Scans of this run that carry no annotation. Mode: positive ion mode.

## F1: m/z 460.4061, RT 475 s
110.064|10%
127.036|12%
128.986|17%
156.077|12%
199.094|8%
213.074|19%
217.108|11%
237.077|8%
291.233|12%
315.179|27%
335.297|11%
337.164|16%
375.206|8%
437.700|12%
443.256|11%
443.322|8%
460.401|100%

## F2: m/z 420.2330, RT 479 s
98.062|36%
110.057|30%
122.108|34%
123.081|26%
139.087|54%
142.058|31%
156.090|44%
171.119|27%
187.154|33%
264.176|37%
271.168|25%
329.168|31%
333.172|25%
365.160|28%
384.251|100%
385.249|74%
386.280|24%
418.261|26%

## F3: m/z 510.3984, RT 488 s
104.107|8%
124.999|11%
136.918|5%
184.074|20%
185.076|5%
195.072|5%
236.145|4%
312.958|4%
409.083|4%
425.299|4%
507.328|8%
508.337|5%
510.393|100%

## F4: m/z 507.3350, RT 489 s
104.108|54%
124.997|21%
166.065|18%
184.077|54%
505.288|20%
505.346|25%
505.401|19%
507.335|100%

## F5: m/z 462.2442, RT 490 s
173.093|7%
185.124|6%
257.138|8%
294.323|8%
371.275|8%
399.717|7%
417.191|5%
442.322|7%
459.303|5%
462.241|100%

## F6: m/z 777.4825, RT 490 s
235.885|7%
365.192|13%
365.246|7%
366.204|7%
368.395|7%
369.151|14%
373.238|6%
375.253|69%
376.252|22%
377.257|5%
382.689|8%
394.185|8%
399.246|5%
421.227|7%
422.231|8%
425.214|100%
426.220|23%
427.219|5%
427.296|8%

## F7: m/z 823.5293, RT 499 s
281.135|4%
365.193|11%
422.242|5%
425.215|100%
426.215|20%

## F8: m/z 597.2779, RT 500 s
253.129|14%
333.718|9%
420.235|9%
421.242|12%
425.218|17%
447.213|16%
463.204|11%
465.228|13%
466.229|9%
491.201|16%
492.206|12%
493.251|10%
494.261|9%
503.242|100%
504.246|60%
505.249|16%
521.249|35%
522.255|18%
537.249|15%
538.254|12%
551.317|10%
553.282|60%
554.286|25%
566.250|17%
579.269|14%
581.272|13%
595.258|12%
597.270|97%

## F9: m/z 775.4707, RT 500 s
327.143|7%
365.194|16%
366.187|4%
373.231|7%
376.247|11%
377.266|8%
378.259|6%
424.248|6%
425.215|100%
426.218|22%
428.220|4%

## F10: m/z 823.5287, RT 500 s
365.193|9%
422.244|5%
425.216|100%
426.216|20%

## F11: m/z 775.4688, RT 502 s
365.192|15%
373.236|12%
374.232|7%
375.930|5%
376.248|11%
377.261|11%
378.278|4%
419.234|4%
425.214|100%
426.215|22%

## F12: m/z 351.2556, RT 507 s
95.087|5%
107.087|9%
117.064|7%
128.062|7%
147.087|8%
147.115|5%
156.068|7%
171.101|5%
189.111|6%
223.134|8%
245.186|5%
255.176|5%
263.207|7%
267.126|8%
273.186|7%
284.914|7%
291.197|100%
292.197|41%
293.678|7%
309.170|6%
313.148|8%
333.245|8%

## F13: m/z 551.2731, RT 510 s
201.081|3%
258.135|3%
308.104|3%
316.186|3%
372.206|3%
398.227|3%
410.770|3%
421.249|3%
433.204|2%
435.216|3%
436.217|4%
436.256|5%
449.236|2%
451.252|4%
463.212|5%
474.236|5%
479.280|3%
505.210|2%
505.254|2%
506.273|3%
522.235|3%
523.271|15%
524.271|5%
533.253|6%
534.254|7%
548.408|3%
549.258|3%
551.266|100%

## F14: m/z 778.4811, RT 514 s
281.137|6%
282.141|7%
365.197|16%
366.191|11%
373.233|16%
374.236|8%
376.244|52%
377.258|22%
405.265|5%
410.411|4%
417.224|4%
425.215|100%
426.219|31%
427.221|9%
427.282|4%
428.278|7%
432.250|5%
441.177|5%
590.273|5%
621.211|4%
775.502|4%

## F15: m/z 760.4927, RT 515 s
95.083|5%
179.181|8%
180.184|5%
197.190|5%
235.204|7%
236.208|4%
281.136|5%
304.265|6%
305.264|4%
322.269|5%
355.276|4%
357.239|13%
358.227|35%
359.233|7%
365.192|11%
373.241|5%
425.065|4%
425.213|100%
425.274|6%
426.217|40%
427.218|5%
592.421|13%
593.424|4%
610.433|17%
611.422|7%
628.441|31%
629.443|14%

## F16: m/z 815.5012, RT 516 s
201.132|8%
301.139|5%
365.195|10%
366.193|7%
369.148|5%
402.672|8%
413.262|10%
416.132|11%
417.327|8%
425.214|100%
426.217|13%
427.221|6%
649.872|8%

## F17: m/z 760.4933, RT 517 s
123.115|7%
173.130|6%
197.186|8%
235.204|17%
305.265|8%
327.131|7%
355.229|7%
355.288|10%
356.230|5%
356.300|6%
356.817|6%
357.244|20%
357.285|7%
358.227|29%
359.223|8%
365.193|17%
383.207|8%
425.214|100%
426.216|57%
427.218|11%
545.268|7%
592.428|11%
593.418|8%
610.431|19%
611.440|8%
628.442|93%
629.448|45%
630.449|10%

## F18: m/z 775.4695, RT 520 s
281.136|4%
365.194|11%
373.236|21%
374.238|6%
425.217|100%
426.219|20%
427.217|5%

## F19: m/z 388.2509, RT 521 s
95.087|8%
149.025|30%
149.114|9%
167.032|6%
276.119|6%
277.184|6%
278.215|9%
307.229|9%
319.212|7%
328.072|9%
385.213|9%
385.295|8%
386.276|8%
386.358|6%
388.247|100%

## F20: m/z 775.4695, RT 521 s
365.195|16%
373.236|23%
374.236|8%
375.237|5%
425.216|100%
426.217|21%
427.224|8%
773.509|4%

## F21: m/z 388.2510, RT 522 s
98.060|11%
111.094|7%
123.046|7%
149.023|35%
149.096|4%
162.071|6%
166.126|5%
182.170|7%
194.113|9%
230.039|8%
276.124|10%
288.182|8%
319.213|5%
344.201|7%
369.302|5%
386.269|5%
388.246|100%

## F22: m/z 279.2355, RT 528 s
95.087|10%
109.100|30%
123.118|69%
133.105|8%
135.120|9%
137.100|7%
137.135|15%
138.132|10%
149.098|8%
149.131|13%
151.110|7%
151.147|11%
157.116|8%
161.126|10%
169.127|7%
177.128|7%
181.121|16%
201.163|10%
205.153|11%
209.154|13%
223.168|18%
237.106|7%
237.187|8%
243.211|11%
252.132|8%
254.072|7%
261.223|18%
279.232|100%

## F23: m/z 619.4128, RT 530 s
100.109|7%
115.017|7%
188.107|7%
230.945|7%
243.077|7%
257.122|10%
264.268|11%
279.226|6%
301.199|6%
302.212|13%
317.179|6%
334.239|8%
335.183|9%
341.177|100%
342.182|17%
343.215|5%
359.194|14%
379.271|6%
429.268|5%
491.224|5%
561.478|9%
575.247|8%
576.257|6%
592.808|8%
600.463|6%
616.373|14%
616.454|6%
617.361|8%

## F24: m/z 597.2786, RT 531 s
137.141|9%
139.088|10%
301.197|17%
303.209|9%
317.180|71%
318.184|39%
319.184|10%
321.174|10%
322.182|12%
335.190|55%
336.193|31%
402.194|9%
419.233|8%
477.355|8%
492.208|9%
493.262|14%
494.274|10%
503.243|33%
504.244|10%
505.244|8%
521.251|17%
523.237|12%
523.829|8%
524.234|13%
553.281|100%
554.287|33%
555.285|10%
595.386|10%

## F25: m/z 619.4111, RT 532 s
109.103|6%
161.135|7%
233.083|9%
256.148|8%
259.086|4%
280.200|6%
301.197|8%
302.204|8%
317.178|9%
323.140|6%
325.204|4%
325.270|6%
334.249|5%
338.238|7%
341.179|100%
342.184|20%
343.175|9%
346.230|4%
348.256|8%
359.192|18%
388.242|13%
502.240|5%
533.329|6%
542.468|6%
600.460|13%
601.470|5%
617.399|5%
619.411|8%

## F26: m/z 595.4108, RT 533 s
107.083|5%
189.125|5%
216.142|7%
301.201|6%
302.198|7%
317.178|100%
318.178|28%
319.183|5%
321.243|6%
335.189|49%
336.195|9%
337.194|5%
359.256|5%
464.185|8%
465.227|6%
476.686|7%
503.237|10%
521.258|7%
534.347|5%
548.202|7%
553.280|16%
554.285|19%
575.234|9%
575.285|7%
578.396|5%
593.315|9%
593.359|8%
595.402|6%

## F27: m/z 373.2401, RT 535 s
138.090|44%
148.036|43%
192.097|56%
209.061|54%
294.213|100%
307.256|54%
321.661|58%
331.184|90%
332.186|45%
333.197|44%
335.157|39%
345.955|55%
371.266|50%
371.350|47%

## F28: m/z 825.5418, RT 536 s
183.064|38%
189.167|55%
317.180|100%
336.195|62%
351.218|35%
355.227|46%
359.259|32%
403.289|45%
426.271|98%
427.264|32%
437.303|34%
451.669|46%
467.254|46%
478.321|42%
491.286|50%
497.316|44%
498.302|50%
505.383|62%
570.299|35%
685.315|46%
822.516|34%
823.527|96%

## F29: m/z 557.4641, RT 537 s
95.085|60%
109.102|38%
119.085|16%
121.102|11%
123.116|55%
133.099|19%
137.130|31%
147.120|14%
149.136|17%
159.118|10%
173.132|26%
189.157|15%
191.145|16%
201.162|12%
223.168|19%
261.222|15%
279.233|100%
280.235|20%
305.261|13%
315.226|11%
317.249|11%
331.153|10%
385.187|14%
421.256|12%
539.445|12%
554.276|11%
555.383|20%
557.457|41%

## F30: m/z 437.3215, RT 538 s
109.102|6%
123.116|7%
137.132|7%
138.126|8%
152.062|8%
153.165|8%
195.144|8%
209.157|5%
250.111|8%
251.118|9%
261.218|11%
277.209|12%
279.231|22%
280.230|7%
315.196|8%
316.080|9%
317.180|100%
317.348|5%
318.183|24%
319.173|6%
321.173|5%
335.188|46%
336.195|20%
337.188|10%
338.281|7%
339.179|9%
435.316|7%
435.397|26%

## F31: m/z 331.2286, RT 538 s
105.076|6%
183.117|5%
308.228|4%
313.269|4%
317.187|4%
329.284|4%
331.225|100%

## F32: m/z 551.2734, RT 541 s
335.185|15%
407.219|12%
431.181|18%
432.212|11%
435.216|14%
445.233|16%
451.248|12%
458.216|11%
460.228|64%
461.229|19%
462.229|16%
463.207|26%
473.244|14%
477.268|22%
478.200|14%
478.267|10%
479.239|13%
489.269|10%
493.233|12%
496.271|11%
506.231|16%
509.249|17%
519.228|10%
523.268|35%
533.254|100%
534.261|48%
535.271|12%
549.247|19%

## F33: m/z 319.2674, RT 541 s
93.070|11%
105.071|12%
107.086|14%
109.106|6%
121.101|8%
131.082|9%
133.099|7%
135.116|16%
146.104|5%
147.117|9%
149.132|11%
150.137|5%
163.149|10%
169.097|6%
174.107|6%
175.149|9%
178.166|6%
185.131|6%
232.186|9%
259.210|11%
263.200|6%
277.216|100%
278.220|23%
281.192|8%
287.231|5%
317.179|13%
317.260|5%
319.267|28%

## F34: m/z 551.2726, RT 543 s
139.088|3%
317.174|5%
323.202|4%
449.199|5%
450.236|4%
460.225|14%
461.228|10%
462.230|4%
463.209|5%
473.234|8%
477.265|6%
478.198|7%
478.251|4%
479.240|7%
493.221|4%
505.220|7%
506.229|4%
509.258|4%
518.234|5%
522.228|6%
523.269|13%
524.237|5%
533.257|22%
534.256|12%
534.317|4%
549.247|7%
549.308|4%
551.265|100%

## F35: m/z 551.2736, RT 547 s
421.202|7%
421.234|8%
433.238|6%
434.241|6%
435.221|10%
446.210|10%
449.205|8%
449.229|8%
450.239|18%
460.225|21%
461.232|26%
462.237|8%
463.213|42%
464.215|7%
476.256|9%
477.262|12%
478.234|8%
479.244|6%
493.224|7%
494.268|9%
495.274|11%
522.226|11%
523.270|25%
524.269|16%
533.256|100%
534.256|37%
535.261|15%
536.238|7%

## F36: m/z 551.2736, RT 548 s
421.201|2%
421.238|3%
422.249|2%
433.240|2%
435.217|3%
446.209|1%
449.229|2%
450.241|2%
451.247|2%
460.223|7%
461.231|6%
462.237|2%
463.214|8%
464.219|3%
476.257|2%
477.259|3%
478.235|2%
494.269|2%
495.276|3%
522.225|2%
523.270|7%
524.273|3%
533.255|28%
534.256|9%
535.261|2%
536.244|2%
537.240|1%
551.266|100%

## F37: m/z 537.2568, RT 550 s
112.075|4%
140.093|4%
166.090|3%
235.091|3%
340.103|3%
340.226|3%
409.241|4%
421.202|4%
435.174|4%
435.220|5%
436.228|3%
437.235|10%
438.235|3%
449.192|10%
450.248|3%
452.215|2%
462.214|3%
464.225|3%
479.235|3%
481.266|7%
482.260|3%
508.213|5%
509.255|23%
510.255|11%
512.265|2%
534.390|3%
535.235|5%
537.250|100%

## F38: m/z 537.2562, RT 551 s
114.093|3%
140.087|3%
340.228|3%
407.187|4%
409.238|9%
410.247|3%
421.202|7%
422.206|4%
435.219|6%
436.224|3%
437.236|8%
438.236|3%
449.199|8%
450.194|6%
451.204|3%
463.209|3%
464.210|3%
465.226|3%
465.266|4%
480.220|3%
481.259|10%
482.265|2%
491.236|4%
508.219|4%
509.254|35%
510.255|17%
511.267|5%
537.249|100%

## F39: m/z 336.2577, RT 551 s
98.062|9%
107.089|6%
150.098|5%
194.081|6%
195.094|11%
219.173|15%
224.128|100%
225.133|15%
226.133|10%
262.195|6%
293.180|5%
293.213|6%
311.193|14%
328.173|13%
328.681|6%
329.200|9%

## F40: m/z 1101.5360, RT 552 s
265.125|7%
537.236|12%
538.247|14%
549.259|14%
550.242|9%
551.168|7%
551.264|100%
552.271|39%
553.276|12%
595.483|7%

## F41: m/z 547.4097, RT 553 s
251.155|8%
293.182|19%
311.187|20%
407.220|9%
421.238|11%
433.208|9%
435.219|16%
446.205|9%
449.227|10%
450.244|8%
460.228|17%
461.234|21%
462.234|7%
463.214|28%
476.218|17%
476.261|12%
477.228|13%
477.267|14%
478.237|19%
493.254|21%
494.266|11%
495.271|9%
521.253|34%
522.235|14%
522.252|8%
523.269|42%
533.254|100%
534.263|8%

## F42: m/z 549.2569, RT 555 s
293.177|15%
311.190|13%
329.201|18%
420.231|18%
421.237|35%
422.244|8%
433.200|23%
434.203|12%
447.213|9%
449.228|23%
461.196|12%
463.207|9%
475.211|14%
476.220|23%
477.224|14%
492.215|9%
493.260|27%
494.258|23%
505.247|9%
506.225|9%
521.255|100%
522.253|56%
523.263|13%
531.239|8%
532.247|7%
533.256|27%
534.264|8%
547.225|13%

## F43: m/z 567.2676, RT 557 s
311.154|5%
313.207|5%
407.215|10%
421.194|10%
435.219|6%
448.225|5%
450.243|7%
465.230|6%
466.231|6%
476.225|9%
477.259|4%
492.253|4%
493.260|6%
495.280|15%
504.255|8%
505.254|5%
521.256|5%
522.264|8%
523.271|27%
524.275|11%
538.256|13%
539.258|7%
540.272|6%
549.247|16%
550.255|4%
565.244|26%
565.346|5%
567.260|100%

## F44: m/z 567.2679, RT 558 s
311.187|5%
370.196|6%
420.248|5%
421.203|6%
435.213|10%
450.241|7%
451.233|7%
465.230|12%
476.222|10%
477.231|7%
477.265|8%
489.229|5%
493.266|13%
494.233|5%
495.272|11%
509.221|7%
521.251|11%
523.269|28%
524.271|18%
525.267|6%
537.248|7%
538.254|13%
539.265|15%
540.267|8%
549.248|22%
550.255|12%
565.243|6%
567.261|100%

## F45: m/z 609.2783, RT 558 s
353.265|5%
354.219|5%
355.190|6%
459.215|5%
475.208|5%
477.227|5%
485.236|8%
486.206|5%
486.240|5%
487.244|7%
499.215|5%
503.241|5%
504.239|9%
505.218|7%
515.240|6%
517.225|5%
522.257|7%
531.240|16%
549.251|13%
550.252|8%
551.265|5%
559.228|11%
577.247|5%
581.270|5%
591.259|17%
592.259|5%
607.266|5%
609.272|100%

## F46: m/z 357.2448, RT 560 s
130.077|8%
135.115|11%
267.253|7%
268.308|7%
299.194|10%
303.305|8%
321.317|12%
323.234|5%
338.337|9%
339.333|13%
355.320|5%
357.241|100%

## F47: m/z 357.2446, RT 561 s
95.087|100%
105.069|40%
109.066|50%
203.043|52%
227.071|52%
299.166|52%
332.296|35%
338.347|87%
339.345|42%
355.174|38%

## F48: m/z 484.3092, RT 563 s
93.070|6%
98.059|62%
114.055|5%
126.054|15%
140.044|6%
147.028|9%
171.085|5%
190.083|12%
191.088|9%
239.141|4%
311.192|5%
315.141|5%
317.204|19%
355.230|8%
356.228|6%
367.199|7%
375.195|5%
383.168|4%
385.271|4%
481.359|6%
481.405|6%
482.307|11%
482.443|4%
484.305|100%

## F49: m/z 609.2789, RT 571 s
121.100|8%
135.118|8%
161.135|9%
305.247|14%
327.212|8%
474.242|9%
475.214|19%
476.219|14%
477.226|14%
501.226|7%
502.233|12%
503.247|14%
504.245|7%
522.259|6%
531.239|20%
532.242|11%
535.240|7%
547.235|32%
548.237|28%
549.245|29%
550.256|25%
551.264|15%
559.237|19%
563.268|7%
591.258|26%
607.256|80%
607.336|9%
609.271|100%

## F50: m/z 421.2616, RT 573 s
119.094|7%
126.058|7%
139.083|4%
153.057|5%
213.088|6%
231.100|31%
232.103|5%
421.256|100%

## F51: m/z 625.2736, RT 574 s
343.198|7%
420.231|6%
451.211|26%
452.216|9%
465.228|19%
466.234|19%
467.236|7%
492.214|12%
493.253|13%
494.264|16%
503.245|13%
504.243|5%
521.253|17%
522.257|6%
523.232|10%
526.263|6%
537.251|9%
538.256|45%
539.258|21%
540.261|7%
547.231|8%
548.237|8%
565.242|27%
566.247|15%
579.259|6%
581.273|7%
623.249|14%
625.265|100%

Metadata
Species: Cyanobacteria
Acquired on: maXis
Study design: A crude extract library of field-collected marine cyanobacteria from Panama and the Red Sea, profiled by LC-MS/MS for natural product discovery. Each run is a different field collection, with no designed comparison between groups.
Preparation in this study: Crude extracts of field-collected cyanobacteria analysed by LC-MS/MS on a Bruker maXis instrument.
Method: maXis LC-MS/MS
Material: field-collected marine cyanobacteria crude extract
Data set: Marine Cyanobacteria of Panamanian and Red Sea Origin
